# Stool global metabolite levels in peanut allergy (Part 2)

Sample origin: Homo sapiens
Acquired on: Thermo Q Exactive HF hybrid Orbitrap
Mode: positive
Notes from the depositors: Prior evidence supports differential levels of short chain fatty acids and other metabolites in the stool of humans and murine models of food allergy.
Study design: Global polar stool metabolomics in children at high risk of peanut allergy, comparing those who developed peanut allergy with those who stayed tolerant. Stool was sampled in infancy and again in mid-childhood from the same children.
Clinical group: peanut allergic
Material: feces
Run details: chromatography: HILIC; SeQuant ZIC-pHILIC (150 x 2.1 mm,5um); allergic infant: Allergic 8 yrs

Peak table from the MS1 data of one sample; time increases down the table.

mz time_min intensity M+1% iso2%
139.018 9.90 2.6e5 - -
174.124 9.90 2.5e5 - -
318.164 9.90 2.4e5 - -
299.162 9.92 7.2e5 - -
177.126 9.92 4.9e5 - -
210.079 9.92 3.9e5 - -
237.122 9.92 2.6e5 - -
159.504 9.92 2.1e5 - -
378.175 9.92 1.4e5 - -
160.616 9.95 7.7e5 - -
299.158 9.95 7.1e5 - -
160.059 9.95 6.7e5 - -
188.035 9.95 4.8e5 - -
231.144 9.95 4.6e5 - -
87.045 9.95 3.9e5 - -
147.076 9.95 3.7e5 - -
282.132 9.95 3.7e5 - -
234.115 9.95 3.2e5 - -
308.135 9.95 3.0e5 - -
86.362 9.95 1.5e5 - -
77.942 9.95 1.4e5 - -
147.115 9.97 8.4e5 - -
101.060 9.97 5.4e5 - -
161.173 9.97 5.1e5 - -
284.171 9.97 5.0e5 - -
260.196 9.97 4.8e5 - -
145.699 9.97 4.6e5 - -
341.169 9.97 4.3e5 - -
146.538 9.97 4.2e5 - -
166.087 9.97 3.6e5 - -
244.128 9.97 2.8e5 - -
301.176 9.97 1.4e5 - -
160.113 10.00 7.1e5 - -
204.097 10.00 6.9e5 - -
140.107 10.00 6.7e5 - -
159.690 10.00 4.5e5 - -
239.138 10.00 4.2e5 - -
160.578 10.00 3.9e5 - -
143.082 10.00 3.6e5 - -
244.080 10.00 3.6e5 - -
341.172 10.00 3.6e5 - -
146.181 10.00 3.5e5 - -
301.146 10.00 3.4e5 - -
230.103 10.00 3.2e5 - -
173.165 10.00 2.8e5 - -
264.108 10.00 2.8e5 - -
107.879 10.00 2.6e5 - -
160.766 10.00 2.4e5 - -
268.093 10.00 2.2e5 - -
159.855 10.00 1.9e5 - -
176.685 10.00 1.9e5 - -
202.119 10.00 1.8e5 - -
86.364 10.00 1.4e5 - -
231.146 10.03 8.0e5 - -
204.099 10.03 6.4e5 - -
135.102 10.03 4.7e5 - -
101.060 10.03 4.4e5 - -
275.159 10.03 4.1e5 - -
225.123 10.03 4.0e5 - -
275.125 10.03 3.8e5 - -
357.200 10.03 3.7e5 - -
275.161 10.03 3.4e5 - -
139.018 10.03 3.0e5 - -
198.077 10.03 3.0e5 - -
163.116 10.03 3.0e5 - -
107.881 10.03 2.5e5 - -
284.173 10.03 2.4e5 - -
300.163 10.03 2.4e5 - -
77.944 10.03 2.4e5 - -
146.087 10.05 8.9e5 - -
359.191 10.05 8.1e5 16 -
273.106 10.05 5.7e5 - -
341.180 10.05 5.7e5 - -
169.098 10.05 5.5e5 - -
359.194 10.05 5.1e5 25 -
171.113 10.05 4.6e5 - -
312.145 10.05 4.5e5 - -
239.140 10.05 4.1e5 - -
275.122 10.05 3.9e5 - -
150.059 10.05 3.8e5 - -
197.090 10.05 2.6e5 - -
352.159 10.05 2.5e5 - -
283.164 10.05 2.3e5 - -
188.092 10.05 2.3e5 - -
144.982 10.05 2.3e5 - -
243.097 10.05 2.2e5 - -
102.055 10.05 2.1e5 - -
203.103 10.05 2.1e5 - -
206.139 10.05 2.0e5 - -
364.159 10.05 2.0e5 - -
328.114 10.05 1.8e5 - -
234.078 10.05 1.6e5 - -
97.992 10.05 1.6e5 - -
246.135 10.08 8.1e5 - -
273.109 10.08 5.1e5 - -
147.077 10.08 4.3e5 - -
256.083 10.08 4.0e5 - -
172.067 10.08 3.9e5 - -
149.027 10.08 3.8e5 - -
283.130 10.08 3.7e5 - -
